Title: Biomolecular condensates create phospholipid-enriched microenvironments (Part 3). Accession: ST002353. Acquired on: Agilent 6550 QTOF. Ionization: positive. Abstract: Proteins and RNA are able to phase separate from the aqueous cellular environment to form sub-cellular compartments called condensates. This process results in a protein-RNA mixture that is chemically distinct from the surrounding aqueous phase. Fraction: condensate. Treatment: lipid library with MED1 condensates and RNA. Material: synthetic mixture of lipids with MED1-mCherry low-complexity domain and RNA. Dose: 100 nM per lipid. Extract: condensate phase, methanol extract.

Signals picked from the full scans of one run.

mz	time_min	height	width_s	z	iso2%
294.208	0.14	1.5e3	21	-	-
43.017	0.16	2.1e3	9	-	-
204.160	0.16	1.2e3	26	-	-
206.153	0.18	1.4e3	8	-	-
453.399	0.19	1.8e3	19	-	-
329.322	0.19	1.4e3	18	-	-
552.497	0.19	1.2e3	7	-	-
398.292	0.19	1.2e3	6	-	-
232.191	0.19	1.1e3	9	-	-
393.296	0.19	9.8e2	6	-	-
416.303	0.21	1.4e3	11	-	-
231.176	0.21	1.4e3	7	-	-
212.171	0.21	1.3e3	19	-	-
407.386	0.21	1.2e3	6	-	-
181.085	0.21	9.3e2	6	-	-
383.288	0.23	1.8e3	17	-	-
356.244	0.28	2.6e3	28	-	-
413.338	0.28	1.4e3	13	-	-
285.276	0.28	1.1e3	8	-	-
307.226	0.29	1.5e3	20	-	-
235.133	0.29	1.3e3	8	-	-
221.190	0.29	1.1e3	6	-	-
400.269	0.29	1.1e3	6	-	-
124.077	0.31	3.3e3	26	-	-
355.286	0.31	2.4e3	9	-	-
360.309	0.31	1.4e3	20	-	-
440.337	0.31	1.4e3	13	-	-
239.236	0.33	1.4e3	12	-	-
213.114	0.33	1.1e3	12	-	-
538.517	0.34	2.2e3	27	-	-
410.402	0.34	1.6e3	19	-	-
437.434	0.34	1.4e3	14	-	-
304.248	0.34	1.3e3	16	-	-
290.234	0.34	1.3e3	7	-	-
421.404	0.34	1.3e3	12	-	-
149.096	0.34	1.2e3	14	-	-
497.474	0.34	1.0e3	6	-	-
457.407	0.34	9.0e2	10	-	-
395.315	0.36	1.7e3	20	-	-
415.360	0.36	1.6e3	20	-	-
495.445	0.36	1.5e3	10	-	-
147.117	0.36	1.3e3	13	-	-
415.323	0.36	1.3e3	10	-	-
435.381	0.36	1.2e3	10	-	-
170.089	0.36	1.1e3	11	-	-
444.333	0.36	1.1e3	11	-	-
438.432	0.36	1.0e3	7	-	-
239.128	0.39	1.5e3	13	-	-
374.253	0.39	1.3e3	20	-	-
511.488	0.39	1.1e3	9	-	-
43.017	0.41	1.8e3	8	-	-
495.475	0.41	1.5e3	7	-	-
540.460	0.41	1.3e3	12	-	-
416.301	0.41	1.2e3	9	-	-
335.221	0.41	1.1e3	11	-	-
282.250	0.41	1.0e3	14	-	-
231.178	0.42	1.0e3	11	-	-
228.166	0.44	1.8e3	19	-	-
439.351	0.44	1.5e3	6	-	-
145.086	0.44	1.4e3	8	-	-
411.320	0.44	1.4e3	13	-	-
315.306	0.44	1.4e3	10	-	-
207.174	0.44	1.3e3	19	-	-
163.111	0.44	1.2e3	10	-	-
217.163	0.44	1.2e3	6	-	-
174.148	0.44	1.1e3	9	-	-
315.270	0.46	3.5e3	16	-	-
241.144	0.46	2.4e3	16	-	-
467.414	0.46	2.3e3	10	-	-
427.394	0.46	1.6e3	7	-	-
197.189	0.46	1.6e3	10	-	-
329.241	0.46	1.6e3	10	-	-
384.277	0.46	1.6e3	7	-	-
240.168	0.46	1.4e3	8	-	-
83.085	0.46	1.2e3	15	-	-
190.144	0.46	1.2e3	12	-	-
430.316	0.46	1.1e3	12	-	-
198.155	0.47	1.7e3	16	-	-
410.367	0.47	1.6e3	21	-	-
526.444	0.47	1.2e3	7	-	-
218.175	0.47	1.2e3	13	-	-
276.181	0.49	1.4e3	4	-	-
455.427	0.49	1.4e3	15	-	-
453.366	0.49	1.2e3	8	-	-
133.101	0.51	1.9e3	26	-	-
141.127	0.51	1.5e3	8	-	-
274.166	0.51	1.5e3	25	-	-
443.390	0.51	1.4e3	7	-	-
566.550	0.51	1.4e3	14	-	-
313.210	0.51	1.3e3	9	-	-
396.353	0.51	1.2e3	7	-	-
193.122	0.52	1.8e3	9	-	-
229.097	0.61	4.1e4	8	-	-
421.335	0.61	3.9e4	6	-	-
209.189	0.61	3.4e4	41	-	-
952.173	0.61	3.0e4	4	-	-
203.106	0.61	2.9e4	42	-	-
222.120	0.61	2.5e4	6	-	-
313.238	0.64	2.3e4	10	-	-
253.264	0.66	3.0e4	15	-	-
